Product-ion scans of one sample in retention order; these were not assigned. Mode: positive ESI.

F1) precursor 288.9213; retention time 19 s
strong (>30%): 220.933 90.976
medium (5-30%): 288.918 91.977
weak (<5%): 221.232 220.893 154.095 152.943

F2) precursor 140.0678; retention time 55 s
strong (>30%): 140.066 96.078 53.000
medium (5-30%): 115.057 97.061 81.055 67.026 60.986 58.930 55.016

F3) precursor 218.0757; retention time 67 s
strong (>30%): 218.076
medium (5-30%): 161.093 85.029
weak (<5%): 203.105 193.115 142.086 133.038

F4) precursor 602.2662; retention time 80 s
strong (>30%): 602.264 440.214 140.066
medium (5-30%): 489.247 441.222 325.147 199.094 154.081 113.058 99.039

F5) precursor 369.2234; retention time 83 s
strong (>30%): 369.222
medium (5-30%): 209.110
weak (<5%): 353.161 352.166 351.933 333.188 324.144 241.085 205.011 195.122

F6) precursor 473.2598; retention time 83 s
strong (>30%): 473.260
weak (<5%): 455.255 414.217 381.217 320.080 308.165 267.126 197.108 171.118 81.014

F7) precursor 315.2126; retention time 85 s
strong (>30%): 315.213
medium (5-30%): 299.201 197.067 104.996
weak (<5%): 281.120 247.104 234.049 187.111 157.097 108.046

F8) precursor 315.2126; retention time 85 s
strong (>30%): 315.209
medium (5-30%): 300.227 155.037 150.053 149.090
weak (<5%): 297.092 285.969 273.073 271.180 212.156

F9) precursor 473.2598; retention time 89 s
strong (>30%): 430.241 363.140 336.172 287.098 273.111 179.123 161.114 157.088 154.034 73.018

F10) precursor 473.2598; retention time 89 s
strong (>30%): 456.228 421.687 418.246 414.208 397.203 388.101 331.089 272.106 133.084 85.053

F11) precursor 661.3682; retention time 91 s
strong (>30%): 302.146
medium (5-30%): 661.359 607.382 450.217 449.214 303.154 213.155
weak (<5%): 551.315 360.220 70.065

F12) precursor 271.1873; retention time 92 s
strong (>30%): 271.186
medium (5-30%): 219.113 209.046 205.050 169.062 148.073 145.096 114.945 97.103 97.028

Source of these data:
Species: Antarctic bacteria
Mass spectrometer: Agilent QTOF
Medium: SCA
Treatment: sodium nitroprusside (SNP)
Title: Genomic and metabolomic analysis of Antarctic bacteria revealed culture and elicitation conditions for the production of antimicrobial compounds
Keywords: Metabolome, Antarctic, Bacteria
